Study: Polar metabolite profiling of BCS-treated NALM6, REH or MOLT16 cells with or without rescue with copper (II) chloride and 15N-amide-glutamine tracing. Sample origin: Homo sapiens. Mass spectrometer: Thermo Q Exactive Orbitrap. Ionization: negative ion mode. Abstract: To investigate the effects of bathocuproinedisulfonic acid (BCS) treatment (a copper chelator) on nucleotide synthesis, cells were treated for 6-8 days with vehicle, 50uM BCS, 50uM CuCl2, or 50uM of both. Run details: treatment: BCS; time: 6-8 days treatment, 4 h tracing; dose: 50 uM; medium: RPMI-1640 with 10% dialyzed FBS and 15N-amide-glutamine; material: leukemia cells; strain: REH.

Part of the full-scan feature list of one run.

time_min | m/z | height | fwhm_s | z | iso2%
4.71 | 126.988 | 1.5e6 | 10 | - | -
4.71 | 246.970 | 1.1e6 | 10 | - | -
4.73 | 198.015 | 2.4e6 | 16 | - | -
4.73 | 200.984 | 2.0e6 | 6 | - | -
4.73 | 138.970 | 1.9e6 | 9 | - | -
4.73 | 258.020 | 1.7e6 | 5 | - | -
4.73 | 147.016 | 1.6e6 | 6 | - | -
4.73 | 155.968 | 1.1e6 | 6 | - | -
4.75 | 257.952 | 1.5e6 | 11 | - | -
4.76 | 123.010 | 1.8e6 | 9 | - | -
4.76 | 306.843 | 1.4e6 | 7 | - | -
4.78 | 230.995 | 2.0e6 | 6 | - | -
4.78 | 247.978 | 1.6e6 | 25 | - | -
4.78 | 277.983 | 1.0e6 | 7 | - | -
4.80 | 207.983 | 2.5e6 | 16 | - | -
4.80 | 138.944 | 1.5e6 | 10 | - | -
4.83 | 197.007 | 1.7e6 | 12 | - | -
4.83 | 140.052 | 1.5e6 | 9 | - | -
4.83 | 258.032 | 9.4e5 | 7 | - | -
4.85 | 261.226 | 1.0e6 | 19 | - | -
4.85 | 139.031 | 1.5e6 | 12 | - | -
4.85 | 395.023 | 1.2e6 | 7 | - | -
4.85 | 286.972 | 1.0e6 | 6 | - | -
4.87 | 259.999 | 1.1e6 | 9 | - | -
4.88 | 198.015 | 2.3e6 | 9 | - | -
4.88 | 258.012 | 2.2e6 | 10 | - | -
4.88 | 78.906 | 1.5e6 | 6 | - | -
4.88 | 309.994 | 1.4e6 | 9 | - | -
4.88 | 257.935 | 1.3e6 | 9 | - | -
4.90 | 108.005 | 1.8e6 | 6 | - | -
4.93 | 292.966 | 1.9e6 | 4 | - | -
4.93 | 286.972 | 1.5e6 | 10 | - | -
4.95 | 259.963 | 1.9e6 | 4 | - | -
4.95 | 258.873 | 1.1e6 | 6 | - | -
4.95 | 272.003 | 1.0e6 | 6 | - | -
4.97 | 227.012 | 1.7e6 | 3 | - | -
4.97 | 156.003 | 1.6e6 | 10 | - | -
5.00 | 263.972 | 2.1e6 | 6 | - | -
5.00 | 151.995 | 1.4e6 | 7 | - | -
5.02 | 302.016 | 1.4e6 | 3 | - | -
5.02 | 259.873 | 1.2e6 | 4 | - | -
5.05 | 198.015 | 2.6e6 | 7 | - | -
5.05 | 310.978 | 1.8e6 | 12 | - | -
5.05 | 138.944 | 1.7e6 | 6 | - | -
5.05 | 176.019 | 1.6e6 | 7 | - | -
5.07 | 229.999 | 2.5e6 | 6 | - | -
5.07 | 395.015 | 2.2e6 | 13 | - | -
5.07 | 233.978 | 2.2e6 | 11 | - | -
5.07 | 197.007 | 1.6e6 | 6 | - | -
5.07 | 306.842 | 1.5e6 | 19 | - | -
5.07 | 244.008 | 8.6e5 | 12 | - | -
5.09 | 364.992 | 2.5e6 | 4 | - | -
5.09 | 394.916 | 1.5e6 | 7 | - | -
5.09 | 129.021 | 2.0e6 | 6 | - | -
5.09 | 78.906 | 1.4e6 | 10 | - | -
5.09 | 309.994 | 1.3e6 | 6 | - | -
5.09 | 292.965 | 1.2e6 | 10 | - | -
5.12 | 394.909 | 2.2e6 | 4 | - | -
5.14 | 218.991 | 2.2e6 | 9 | - | -
5.14 | 230.995 | 1.9e6 | 16 | - | -
5.14 | 302.015 | 1.4e6 | 22 | - | -
5.14 | 227.012 | 1.1e6 | 8 | - | -
5.19 | 147.032 | 1.7e6 | 6 | - | -
5.22 | 257.940 | 1.8e6 | 4 | - | -
5.22 | 258.874 | 1.6e6 | 9 | - | -
5.24 | 277.990 | 2.5e6 | 4 | - | -
5.24 | 306.962 | 1.8e6 | 5 | - | -
5.24 | 78.906 | 1.5e6 | 7 | - | -
5.24 | 259.094 | 1.4e6 | 7 | - | -
5.26 | 236.969 | 1.5e6 | 4 | - | -
5.28 | 258.876 | 7.2e5 | 10 | - | -
5.29 | 305.979 | 2.4e6 | 17 | - | -
5.29 | 198.015 | 2.2e6 | 9 | - | -
5.29 | 139.031 | 1.9e6 | 17 | - | -
5.31 | 258.020 | 8.4e5 | 6 | - | -
5.31 | 255.240 | 5.7e5 | 12 | - | -
5.31 | 82.996 | 2.2e6 | 14 | - | -
5.31 | 189.980 | 2.1e6 | 10 | - | -
5.31 | 199.992 | 1.8e6 | 9 | - | -
5.31 | 242.005 | 1.6e6 | 4 | - | -
5.31 | 259.965 | 1.3e6 | 14 | - | -
5.34 | 286.972 | 2.0e6 | 4 | - | -
5.34 | 263.972 | 1.5e6 | 7 | - | -
5.36 | 151.995 | 2.1e6 | 12 | - | -
5.38 | 395.016 | 1.7e6 | 16 | - | -
5.38 | 130.089 | 2.3e6 | 6 | - | -
5.43 | 258.191 | 7.2e5 | 29 | - | -
5.43 | 259.875 | 6.1e5 | 7 | - | -
5.43 | 309.994 | 1.3e6 | 9 | - | -
5.45 | 275.013 | 1.4e6 | 9 | - | -
5.45 | 427.940 | 1.2e6 | 5 | - | -
5.46 | 88.107 | 2.0e6 | 9 | - | -
5.46 | 364.992 | 1.7e6 | 6 | - | -
5.51 | 394.916 | 2.4e6 | 6 | - | -
5.51 | 262.978 | 2.2e6 | 6 | - | -
5.51 | 78.906 | 1.7e6 | 13 | - | -
5.51 | 258.873 | 1.1e6 | 13 | - | -
5.53 | 310.978 | 1.5e6 | 19 | - | -
5.55 | 261.226 | 1.2e6 | 36 | - | -
5.58 | 138.944 | 1.6e6 | 9 | - | -
5.60 | 176.985 | 2.0e6 | 6 | - | -
5.60 | 139.031 | 1.7e6 | 9 | - | -
5.60 | 141.987 | 1.7e6 | 12 | - | -
5.60 | 155.978 | 1.6e6 | 6 | - | -
5.63 | 625.950 | 1.6e6 | 4 | - | -
5.63 | 244.007 | 1.4e6 | 4 | - | -
5.65 | 198.016 | 2.4e6 | 16 | - | -
5.65 | 286.972 | 2.2e6 | 12 | - | -
5.65 | 257.936 | 1.9e6 | 13 | - | -
5.67 | 247.978 | 2.2e6 | 10 | - | -
5.67 | 259.964 | 1.7e6 | 12 | - | -
5.67 | 199.992 | 1.7e6 | 9 | - | -
5.69 | 302.015 | 7.7e5 | 13 | - | -
5.70 | 229.975 | 2.5e6 | 6 | - | -
5.70 | 126.988 | 1.8e6 | 15 | - | -
5.70 | 233.987 | 1.5e6 | 4 | - | -
5.70 | 242.006 | 1.4e6 | 10 | - | -
5.70 | 259.873 | 9.2e5 | 9 | - | -
5.72 | 258.191 | 5.4e5 | 9 | - | -
5.72 | 138.992 | 2.3e6 | 10 | - | -
5.72 | 156.003 | 1.5e6 | 6 | - | -
5.72 | 381.982 | 1.4e6 | 7 | - | -
5.72 | 306.843 | 1.4e6 | 9 | - | -
5.75 | 178.988 | 1.7e6 | 9 | - | -
5.75 | 176.985 | 1.3e6 | 9 | - | -
5.75 | 262.978 | 1.3e6 | 4 | - | -
5.75 | 230.996 | 1.2e6 | 19 | - | -
5.77 | 262.984 | 2.0e6 | 6 | - | -
5.77 | 307.126 | 1.0e6 | 9 | - | -
5.79 | 291.975 | 9.8e5 | 4 | - | -
5.80 | 258.012 | 1.7e6 | 5 | - | -
5.80 | 413.085 | 1.4e6 | 6 | - | -
5.80 | 230.009 | 6.3e5 | 4 | - | -
5.80 | 333.043 | 5.0e5 | 6 | - | -
5.81 | 257.940 | 9.4e5 | 10 | - | -
5.82 | 197.978 | 2.2e6 | 9 | - | -
5.84 | 307.004 | 2.4e6 | 9 | - | -
5.84 | 80.965 | 2.1e6 | 22 | - | -
5.84 | 140.992 | 7.3e5 | 7 | - | -
5.84 | 247.978 | 7.2e5 | 6 | - | -
5.84 | 306.846 | 6.5e5 | 4 | - | -
5.84 | 227.011 | 6.1e5 | 9 | - | -
5.87 | 213.983 | 1.1e6 | 9 | - | -
5.87 | 168.014 | 8.6e5 | 6 | - | -
5.89 | 594.980 | 2.2e6 | 3 | - | -
5.89 | 178.993 | 2.4e6 | 23 | - | -
5.89 | 123.017 | 2.1e6 | 17 | - | -
5.89 | 379.979 | 1.0e6 | 10 | - | -
5.89 | 426.954 | 7.2e5 | 11 | - | -
5.89 | 258.874 | 5.2e5 | 6 | - | -
5.91 | 428.933 | 9.3e5 | 7 | - | -
5.92 | 106.997 | 2.6e6 | 7 | - | -
5.92 | 277.944 | 2.3e6 | 3 | - | -
5.92 | 83.025 | 1.0e6 | 6 | - | -
5.92 | 108.005 | 1.0e6 | 12 | - | -
5.92 | 255.234 | 8.0e5 | 16 | - | -
5.94 | 137.106 | 2.1e6 | 20 | - | -
5.94 | 233.978 | 1.1e6 | 6 | - | -
5.94 | 124.988 | 1.1e6 | 10 | - | -
5.96 | 277.991 | 2.4e6 | 6 | - | -
5.96 | 153.990 | 1.3e6 | 9 | - | -
5.96 | 292.965 | 9.3e5 | 6 | - | -
5.96 | 273.006 | 7.6e5 | 6 | - | -
5.96 | 475.002 | 7.6e5 | 8 | - | -
6.01 | 257.960 | 1.4e6 | 6 | - | -
6.01 | 257.956 | 1.1e6 | 12 | - | -
6.01 | 174.003 | 1.1e6 | 9 | - | -
6.03 | 586.993 | 2.5e6 | 4 | - | -
6.03 | 259.970 | 2.1e6 | 4 | - | -
6.03 | 625.950 | 1.7e6 | 3 | - | -
6.03 | 259.967 | 1.1e6 | 4 | - | -
6.03 | 410.961 | 1.0e6 | 4 | - | -
6.03 | 257.938 | 7.5e5 | 3 | - | -
6.03 | 243.985 | 6.3e5 | 6 | - | -
6.03 | 259.963 | 4.3e5 | 12 | - | -
6.04 | 215.996 | 2.4e6 | 17 | - | -
6.04 | 812.921 | 1.7e6 | 7 | - | -
6.04 | 398.968 | 1.7e6 | 6 | - | -
6.04 | 594.979 | 1.6e6 | 4 | - | -
6.04 | 214.988 | 1.4e6 | 20 | - | -
6.04 | 177.980 | 1.2e6 | 20 | - | -
6.04 | 87.997 | 1.2e6 | 9 | - | -
6.04 | 394.923 | 1.1e6 | 7 | - | -
6.04 | 201.022 | 1.0e6 | 16 | - | -
6.04 | 126.988 | 9.9e5 | 12 | - | -
6.04 | 154.998 | 9.8e5 | 12 | - | -
6.04 | 258.024 | 9.6e5 | 4 | - | -
6.04 | 336.020 | 8.6e5 | 4 | - | -
6.04 | 139.007 | 8.5e5 | 10 | - | -
6.04 | 212.019 | 7.1e5 | 9 | - | -
6.04 | 215.988 | 7.0e5 | 7 | - | -
6.04 | 305.979 | 6.9e5 | 10 | - | -
6.04 | 243.991 | 6.5e5 | 4 | - | -
6.04 | 286.920 | 6.1e5 | 4 | - | -
6.04 | 214.010 | 5.1e5 | 7 | - | -
6.04 | 310.977 | 4.9e5 | 3 | - | -
6.04 | 242.177 | 4.7e5 | 9 | - | -
6.04 | 263.972 | 4.5e5 | 4 | - | -
6.06 | 302.015 | 3.0e5 | 9 | - | -
6.06 | 106.997 | 1.8e6 | 7 | - | -
6.06 | 197.978 | 1.1e6 | 12 | - | -
6.06 | 175.487 | 8.7e5 | 6 | - | -
6.06 | 257.952 | 6.9e5 | 7 | - | -
6.06 | 212.076 | 6.0e5 | 7 | - | -
6.09 | 183.001 | 1.5e6 | 28 | - | -
6.09 | 168.014 | 7.7e5 | 17 | - | -
6.09 | 258.012 | 7.1e5 | 13 | - | -
6.11 | 83.025 | 1.6e6 | 36 | - | -
6.11 | 109.042 | 1.1e6 | 22 | - | -
6.13 | 152.985 | 9.5e5 | 4 | - | -
6.13 | 184.024 | 7.9e5 | 19 | - | -
6.13 | 200.999 | 7.0e5 | 13 | - | -
6.13 | 177.042 | 6.5e5 | 13 | - | -
6.13 | 283.264 | 2.7e5 | 6 | - | -
6.15 | 261.225 | 3.7e5 | 6 | - | -
6.16 | 182.996 | 1.2e6 | 26 | - | -
6.16 | 123.010 | 6.7e5 | 25 | - | -
6.16 | 258.024 | 6.1e5 | 5 | - | -
6.16 | 230.996 | 5.8e5 | 9 | - | -
6.16 | 233.978 | 5.3e5 | 6 | - | -
6.16 | 88.004 | 4.4e5 | 9 | - | -
6.16 | 99.020 | 4.3e5 | 9 | - | -
6.18 | 594.979 | 2.0e6 | 7 | - | -
6.18 | 593.981 | 5.4e5 | 4 | - | -
6.18 | 395.008 | 1.6e6 | 8 | - | -
6.18 | 122.026 | 7.0e5 | 16 | - | -
6.18 | 217.021 | 6.6e5 | 7 | - | -
6.18 | 286.920 | 5.7e5 | 6 | - | -
6.18 | 167.989 | 4.9e5 | 6 | - | -
6.18 | 121.031 | 4.4e5 | 9 | - | -
6.18 | 117.021 | 4.4e5 | 6 | - | -
6.20 | 380.986 | 2.5e6 | 4 | - | -
6.20 | 492.933 | 2.3e6 | 3 | - | -
6.20 | 625.950 | 2.2e6 | 5 | - | -
6.20 | 351.012 | 1.7e6 | 50 | - | -
6.20 | 262.989 | 1.1e6 | 5 | - | -
6.20 | 416.948 | 1.0e6 | 7 | - | -
6.20 | 410.960 | 7.6e5 | 4 | - | -
6.20 | 333.043 | 4.0e5 | 8 | - | -
6.20 | 337.014 | 3.5e5 | 19 | - | -
6.20 | 244.008 | 2.4e5 | 7 | - | -
6.21 | 274.001 | 2.1e6 | 3 | - | -
6.21 | 289.038 | 1.9e6 | 3 | - | -
6.21 | 394.763 | 1.5e6 | 7 | - | -
6.21 | 126.970 | 1.3e6 | 26 | - | -
6.21 | 229.978 | 9.7e5 | 2 | - | -
6.21 | 152.986 | 8.6e5 | 7 | - | -
6.21 | 205.975 | 7.9e5 | 12 | - | -
6.21 | 212.019 | 7.6e5 | 7 | - | -
6.21 | 199.992 | 6.9e5 | 12 | - | -
6.21 | 203.084 | 6.2e5 | 9 | - | -
6.21 | 227.012 | 3.9e5 | 6 | - | -
6.21 | 260.095 | 2.5e5 | 3 | - | -
6.23 | 212.076 | 9.4e5 | 47 | - | -
6.23 | 174.003 | 9.2e5 | 10 | - | -
6.23 | 165.042 | 7.2e5 | 10 | - | -
6.23 | 154.059 | 4.9e5 | 16 | - | -
6.23 | 218.991 | 4.4e5 | 9 | - | -
6.26 | 213.983 | 1.2e6 | 25 | - | -
6.26 | 242.177 | 5.1e5 | 7 | - | -
6.26 | 258.012 | 4.9e5 | 3 | - | -
6.26 | 233.978 | 4.8e5 | 8 | - | -
6.26 | 233.987 | 3.5e5 | 4 | - | -
6.28 | 321.985 | 1.6e6 | 4 | - | -
6.28 | 383.047 | 1.6e6 | 4 | - | -
6.28 | 286.920 | 8.0e5 | 7 | - | -
6.28 | 108.005 | 7.0e5 | 6 | - | -
6.28 | 261.990 | 5.5e5 | 6 | - | -
6.30 | 102.020 | 2.4e6 | 15 | - | -
6.30 | 277.990 | 1.5e6 | 3 | - | -
6.30 | 71.014 | 1.4e6 | 16 | - | -
6.30 | 234.034 | 6.1e5 | 10 | - | -
6.30 | 309.994 | 4.9e5 | 9 | - | -
6.30 | 150.003 | 3.3e5 | 7 | - | -
6.33 | 175.487 | 7.8e5 | 7 | - | -
6.33 | 127.005 | 7.2e5 | 16 | - | -
6.33 | 273.006 | 6.8e5 | 6 | - | -
6.33 | 115.005 | 6.3e5 | 16 | - | -
6.33 | 230.996 | 4.1e5 | 7 | - | -
6.35 | 245.016 | 2.1e6 | 3 | - | -
6.35 | 398.968 | 2.0e6 | 7 | - | -
6.35 | 347.027 | 1.8e6 | 10 | - | -
6.35 | 394.923 | 1.8e6 | 6 | - | -
6.35 | 321.985 | 1.6e6 | 3 | - | -
6.35 | 83.014 | 1.4e6 | 16 | - | -
6.35 | 292.965 | 1.3e6 | 3 | - | -
6.35 | 338.958 | 1.3e6 | 4 | - | -
6.35 | 307.004 | 1.2e6 | 6 | - | -
6.35 | 408.047 | 9.6e5 | 7 | - | -
6.35 | 289.038 | 9.5e5 | 7 | - | -
6.35 | 257.874 | 9.5e5 | 14 | - | -
6.35 | 379.979 | 6.7e5 | 8 | - | -
6.35 | 365.994 | 5.8e5 | 6 | - | -
6.35 | 382.967 | 5.3e5 | 9 | - | -
6.35 | 436.046 | 5.2e5 | 4 | - | -
6.35 | 306.842 | 5.0e5 | 8 | - | -
6.35 | 294.994 | 4.9e5 | 4 | - | -
6.35 | 142.016 | 3.1e5 | 9 | - | -
6.35 | 293.177 | 3.0e5 | 15 | - | -
6.35 | 198.987 | 2.9e5 | 6 | - | -
6.35 | 310.978 | 2.8e5 | 4 | - | -
6.37 | 594.979 | 2.5e6 | 4 | 1 | -
6.37 | 395.168 | 1.7e6 | 6 | - | -
6.37 | 625.950 | 1.2e6 | 4 | - | -
6.37 | 277.996 | 1.2e6 | 3 | - | -
6.37 | 395.180 | 9.8e5 | 6 | - | -
6.37 | 555.021 | 8.0e5 | 7 | - | -
6.37 | 593.982 | 6.5e5 | 6 | - | -
6.37 | 584.977 | 6.0e5 | 6 | - | -
6.37 | 365.036 | 5.3e5 | 9 | - | -
6.37 | 378.970 | 3.6e5 | 4 | - | -
6.37 | 395.757 | 3.5e5 | 4 | - | -
6.38 | 154.016 | 1.2e6 | 50 | - | -
6.38 | 101.025 | 1.0e6 | 23 | - | -
6.38 | 226.997 | 6.8e5 | 11 | - | -
6.38 | 270.043 | 5.7e5 | 17 | - | -
6.38 | 192.025 | 5.3e5 | 9 | - | -
6.38 | 112.006 | 5.0e5 | 6 | - | -
6.38 | 200.014 | 4.5e5 | 12 | - | -
6.38 | 258.028 | 3.9e5 | 13 | - | -
6.38 | 209.031 | 3.9e5 | 6 | - | -
6.38 | 137.106 | 3.7e5 | 7 | - | -
6.38 | 257.939 | 2.6e5 | 9 | - | -
6.40 | 175.026 | 2.1e6 | 16 | - | -
6.40 | 416.948 | 1.6e6 | 4 | - | -
6.40 | 759.970 | 1.6e6 | 10 | - | -
6.40 | 245.972 | 1.6e6 | 3 | - | -
6.40 | 135.032 | 1.4e6 | 19 | - | -
6.40 | 258.089 | 1.2e6 | 7 | - | -
6.40 | 261.974 | 9.8e5 | 5 | - | -
6.40 | 123.988 | 9.2e5 | 16 | - | -
6.40 | 258.004 | 7.9e5 | 10 | - | -
6.40 | 182.996 | 6.8e5 | 19 | - | -
6.40 | 641.944 | 6.8e5 | 4 | - | -
6.40 | 167.990 | 6.5e5 | 7 | - | -
6.40 | 208.987 | 6.5e5 | 7 | - | -
6.40 | 165.042 | 6.4e5 | 7 | - | -
6.40 | 353.975 | 6.3e5 | 9 | - | -
6.40 | 260.970 | 6.3e5 | 6 | - | -
6.40 | 364.053 | 6.0e5 | 13 | - | -
6.40 | 183.989 | 5.9e5 | 12 | - | -
6.40 | 492.933 | 5.0e5 | 6 | - | -
6.40 | 212.019 | 4.6e5 | 7 | - | -
6.40 | 283.265 | 4.5e5 | 10 | - | -
6.40 | 243.991 | 4.4e5 | 12 | - | -
6.40 | 98.025 | 3.8e5 | 19 | - | -
6.40 | 413.085 | 3.7e5 | 9 | - | -
6.40 | 605.004 | 3.5e5 | 5 | - | -
6.40 | 247.978 | 2.9e5 | 7 | - | -
6.40 | 246.024 | 2.7e5 | 5 | - | -
6.40 | 302.015 | 2.5e5 | 7 | - | -
6.42 | 261.226 | 1.7e5 | 6 | - | -
6.42 | 144.003 | 6.1e5 | 10 | - | -
6.42 | 88.004 | 5.0e5 | 7 | - | -
6.42 | 205.975 | 4.1e5 | 9 | - | -
6.42 | 154.983 | 3.8e5 | 6 | - | -
6.45 | 258.008 | 4.0e5 | 10 | - | -
6.47 | 154.997 | 3.5e5 | 7 | - | -
6.49 | 594.979 | 1.9e6 | 7 | - | -
6.49 | 390.039 | 1.7e6 | 3 | - | -
6.49 | 395.172 | 1.6e6 | 6 | - | -
6.49 | 321.985 | 1.2e6 | 4 | - | -
6.49 | 587.997 | 1.2e6 | 4 | - | -
6.49 | 277.996 | 8.7e5 | 3 | - | -
6.50 | 396.935 | 6.3e5 | 8 | - | -
6.50 | 259.971 | 4.9e5 | 17 | - | -
6.50 | 258.012 | 3.8e5 | 6 | - | -
6.50 | 394.879 | 3.5e5 | 12 | - | -
6.50 | 114.021 | 3.2e5 | 6 | - | -
6.52 | 87.009 | 1.1e6 | 9 | - | -
6.52 | 246.006 | 1.8e5 | 6 | - | -
6.55 | 367.007 | 2.3e6 | 55 | 1 | -
6.55 | 145.016 | 1.7e6 | 6 | - | -
6.55 | 321.986 | 8.3e5 | 6 | - | -
6.55 | 94.996 | 5.6e5 | 7 | - | -
6.55 | 352.016 | 4.4e5 | 15 | - | -
6.55 | 286.920 | 4.1e5 | 7 | - | -
6.55 | 395.756 | 3.5e5 | 12 | - | -
6.55 | 242.177 | 2.4e5 | 9 | - | -
6.57 | 197.482 | 4.9e5 | 12 | - | -
6.57 | 117.021 | 4.6e5 | 7 | - | -
6.57 | 353.975 | 4.3e5 | 4 | - | -
6.59 | 378.970 | 2.8e5 | 10 | - | -
6.59 | 175.487 | 5.4e5 | 7 | - | -
6.59 | 82.996 | 3.0e5 | 9 | - | -
6.62 | 812.921 | 2.3e6 | 7 | - | -
6.62 | 153.994 | 2.3e6 | 15 | - | -
6.62 | 257.872 | 1.1e6 | 6 | - | -
6.62 | 245.972 | 6.0e5 | 6 | - | -
6.62 | 122.026 | 5.6e5 | 25 | - | -
6.62 | 134.009 | 5.4e5 | 16 | - | -
6.64 | 151.982 | 1.7e6 | 18 | - | -
6.64 | 258.090 | 1.1e6 | 4 | - | -
6.64 | 258.004 | 6.9e5 | 9 | - | -
6.64 | 261.975 | 6.3e5 | 8 | 1 | -
6.64 | 261.990 | 5.8e5 | 13 | - | -
6.64 | 75.009 | 5.7e5 | 15 | - | -
6.64 | 257.876 | 5.6e5 | 4 | - | -
6.64 | 234.986 | 5.5e5 | 7 | - | -
6.64 | 121.031 | 5.0e5 | 12 | - | -
